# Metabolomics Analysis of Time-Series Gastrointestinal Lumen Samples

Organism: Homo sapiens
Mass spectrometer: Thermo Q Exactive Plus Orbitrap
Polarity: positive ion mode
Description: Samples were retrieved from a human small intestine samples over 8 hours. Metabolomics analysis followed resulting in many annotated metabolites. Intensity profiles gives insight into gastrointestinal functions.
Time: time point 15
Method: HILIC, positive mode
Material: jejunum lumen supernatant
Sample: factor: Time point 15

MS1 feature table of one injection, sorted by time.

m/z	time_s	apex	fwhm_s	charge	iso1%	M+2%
60.0447	402	5.8e5	9	-	-	-
475.1725	402	4.6e5	3	1	23	-
542.2908	402	3.6e5	3	1	40	-
336.1927	402	3.2e5	3	-	-	-
413.2769	403	9.4e5	4	1	22	-
435.2589	403	5.7e5	4	1	22	-
406.1144	403	3.7e5	3	-	-	-
266.1506	403	2.7e5	3	-	-	-
118.0865	404	1.9e6	9	-	-	-
380.2190	404	5.1e5	2	1	23	-
230.1870	404	1.1e6	2	1	15	-
113.1078	405	1.4e6	2	-	-	-
102.1280	405	9.8e5	3	-	-	-
171.1133	405	5.8e5	3	1	6	-
254.1619	405	2.4e6	2	1	14	-
243.1709	405	3.5e5	4	-	-	-
229.1187	405	2.4e5	5	-	-	-
496.3280	406	6.7e5	3	1	24	-
302.2082	406	5.4e5	3	1	19	-
77.0387	407	1.2e6	2	-	-	-
329.1505	407	8.9e5	4	1	20	-
304.1664	407	5.0e5	3	1	22	-
276.1238	407	3.8e5	5	1	19	-
806.4467	407	2.5e5	3	1	56	-
118.0654	407	2.5e6	5	-	-	-
450.1770	407	1.1e6	2	1	19	-
72.0810	407	4.5e5	27	-	-	-
116.1073	407	4.1e5	18	-	-	-
515.3163	407	3.0e5	2	-	-	-
580.3357	407	2.6e5	3	1	27	-
456.2087	407	2.5e5	3	-	-	-
289.2242	407	2.3e5	4	-	-	-
253.1530	408	3.9e5	4	-	-	-
389.2194	408	3.4e5	3	1	30	-
275.2087	408	2.8e5	4	-	-	-
433.1328	408	2.7e5	3	-	-	-
486.3300	408	2.3e5	3	-	-	-
263.1434	408	4.0e5	3	-	-	-
77.0387	408	1.4e6	7	1	9	-
102.1280	408	1.2e6	5	-	-	-
259.1482	409	7.1e5	30	1	16	-
789.4524	409	4.6e5	2	1	36	-
504.2085	409	2.7e5	3	-	-	-
293.1504	409	2.6e5	6	-	-	-
679.3849	409	2.6e5	2	-	-	-
113.1076	409	1.7e6	5	-	-	-
368.1614	409	7.3e5	3	1	19	-
174.1130	409	5.0e5	5	-	-	-
376.1014	409	3.4e5	3	1	24	-
498.3296	409	3.3e5	2	1	22	-
88.0759	410	2.3e6	3	-	-	-
83.0605	410	8.0e5	2	-	-	-
162.0553	410	6.0e5	2	-	-	-
118.0865	411	2.3e6	6	-	-	-
414.1767	411	1.8e6	2	1	18	-
513.3007	411	1.1e6	3	1	30	-
511.3757	411	6.3e5	2	1	28	-
413.1566	411	6.0e5	2	1	28	-
257.1139	411	3.5e5	3	-	-	-
384.1664	411	3.4e5	2	-	-	-
383.4005	411	2.7e5	3	-	-	-
495.3805	411	2.6e5	2	-	-	-
275.1246	411	2.6e5	3	-	-	-
528.3185	411	2.4e5	3	1	43	-
177.0550	411	8.9e5	3	1	14	-
369.1189	411	7.8e5	2	1	16	-
362.2083	411	3.3e5	4	1	28	-
178.0503	411	2.5e5	4	-	-	-
83.0605	412	7.2e5	10	-	-	-
238.0941	412	4.7e5	2	-	-	-
256.0823	413	5.2e5	3	1	13	-
112.0953	413	2.5e5	12	-	-	-
713.0685	414	4.2e5	4	1	13	82
711.0713	414	3.6e5	4	-	-	-
88.0759	414	2.2e6	6	-	-	-
214.0302	414	3.6e5	5	-	-	-
313.1555	415	4.6e5	3	-	-	-
300.1562	415	1.3e6	3	1	14	-
336.1924	415	2.7e5	3	-	-	-
75.1000	416	1.0e6	8	-	-	-
366.2034	416	4.6e5	2	-	-	-
393.2138	416	3.6e5	2	-	-	-
511.2851	416	3.3e5	3	1	41	-
84.9114	416	3.2e5	3	-	-	-
158.0676	416	2.8e5	3	-	-	-
332.2188	416	2.5e5	2	-	-	-
414.1768	416	1.4e6	3	-	-	-
77.0388	416	1.4e6	4	1	6	-
158.1180	416	1.3e6	3	1	10	-
345.2142	416	9.1e5	3	-	-	-
400.0919	416	8.4e5	3	-	-	-
511.3754	416	4.8e5	3	1	37	-
413.1563	416	4.0e5	2	-	-	-
400.1615	416	3.0e5	2	-	-	-
495.3804	416	2.9e5	3	1	33	-
606.4240	417	4.5e5	3	1	36	-
416.2515	417	4.0e5	1	1	20	-
336.1662	417	3.6e5	2	-	-	-
118.0865	417	2.6e6	2	-	-	-
214.1023	417	1.0e6	59	-	-	-
222.1131	417	3.9e5	4	-	-	-
214.0356	417	3.7e5	7	-	-	-
88.0759	418	2.4e6	4	-	-	-
214.1493	418	4.8e5	4	-	-	-
629.4023	418	2.7e5	2	-	-	-
409.1880	418	1.1e6	2	1	24	-
159.0921	418	3.3e5	2	-	-	-
634.3581	418	2.9e5	2	-	-	-
118.0654	419	2.4e6	7	-	-	-
417.2383	419	7.7e5	2	1	26	-
227.0797	419	7.1e5	3	1	18	-
461.2156	419	3.9e5	2	-	-	-
146.0604	419	3.7e5	3	-	-	-
257.1250	419	3.7e5	2	1	10	-
243.0536	419	2.8e5	3	-	-	-
279.1072	419	2.6e5	2	-	-	-
431.3854	419	2.6e5	7	1	14	-
195.1152	419	2.4e6	3	-	-	-
196.1219	419	7.9e5	3	1	9	-
194.1089	419	7.1e5	3	-	-	-
235.1299	419	3.9e5	3	-	-	-
417.2712	419	2.9e5	3	-	-	-
118.0865	419	2.5e6	4	-	-	-
128.1312	419	1.9e6	1	1	17	-
103.0544	419	1.4e6	1	1	10	-
263.1398	419	1.2e6	6	1	17	-
114.0917	419	1.1e6	4	1	8	-
376.1013	419	5.3e5	6	1	21	-
387.2611	419	2.5e5	2	-	-	-
359.2297	420	1.0e6	2	1	15	-
402.2011	420	9.1e5	2	1	24	-
131.0495	420	4.3e5	2	-	-	-
381.2116	420	4.1e5	2	-	-	-
302.2082	420	4.1e5	2	-	-	-
438.2719	420	4.0e5	2	1	25	-
149.0602	420	3.8e5	3	-	-	-
107.0494	420	2.9e5	2	-	-	-
424.2566	420	2.8e5	2	-	-	-
91.0544	420	2.6e5	3	-	-	-
143.0820	420	2.3e5	3	-	-	-
167.0836	420	2.3e5	3	-	-	-
173.1308	420	1.9e6	3	-	-	-
127.1251	420	7.7e5	3	-	-	-
354.2010	420	4.9e5	2	-	-	-
786.4735	420	3.0e5	2	-	-	-
418.1747	420	3.0e5	4	-	-	-
334.1803	420	2.9e5	3	-	-	-
275.1246	420	2.8e5	5	-	-	-
77.0388	421	1.3e6	11	-	-	-
332.2189	421	1.3e6	3	1	21	-
181.0976	421	7.1e5	3	-	-	-
270.1343	421	3.9e5	3	-	-	-
333.1455	421	3.1e5	3	-	-	-
346.2346	421	2.9e5	2	-	-	-
385.2454	421	2.5e5	2	-	-	-
281.1502	421	2.4e5	3	-	-	-
244.0934	421	1.2e6	2	1	8	-
112.0508	421	1.0e6	3	-	-	-
251.1397	421	4.9e5	3	1	14	-
113.1076	422	2.0e6	14	1	6	-
88.1123	422	6.1e5	16	-	-	-
292.1750	422	5.8e5	2	2	37	-
392.0753	422	3.3e5	2	-	-	-
370.1749	422	2.5e5	2	-	-	-
118.0865	423	2.4e6	5	-	-	-
102.1280	423	1.4e6	9	-	-	-
282.0495	423	6.3e5	2	-	-	-
273.0492	423	4.7e5	2	-	-	-
153.0662	423	4.1e5	2	-	-	-
115.1233	423	1.1e6	11	1	8	-
240.1237	423	9.0e5	3	1	14	-
190.0269	424	3.4e5	2	-	-	-
280.8192	424	3.1e5	6	-	-	-
290.8480	425	2.4e6	4	1	4	26
118.0654	425	2.2e6	12	-	-	-
252.0463	425	1.6e6	5	1	9	11
458.7712	425	6.8e5	3	-	-	-
542.7327	425	6.3e5	3	-	-	-
156.0425	425	5.8e5	4	-	-	-
374.8095	425	4.3e5	3	-	-	-
216.1234	425	4.1e5	3	-	-	-
124.9230	425	4.0e5	4	-	-	-
544.7312	425	3.4e5	3	-	-	-
626.6945	425	2.8e5	3	-	-	-
460.7693	425	2.5e5	3	-	-	-
206.8866	426	1.0e6	4	-	-	-
86.0966	426	4.4e5	2	-	-	-
249.1276	426	4.1e5	3	-	-	-
208.0143	427	2.4e6	3	1	7	14
291.9759	427	4.1e5	2	-	-	-
375.9375	427	2.7e5	3	-	-	-
641.3288	428	5.8e5	2	1	20	-
767.3512	428	2.9e5	3	1	51	-
295.1661	428	2.4e5	3	-	-	-
88.0759	428	2.4e6	11	-	-	-
139.1233	428	2.3e6	29	-	-	-
141.1587	428	1.5e6	2	1	17	7
218.0771	428	1.1e6	2	-	-	-
603.3726	428	6.1e5	2	1	30	-
95.1532	428	5.5e5	2	-	-	-
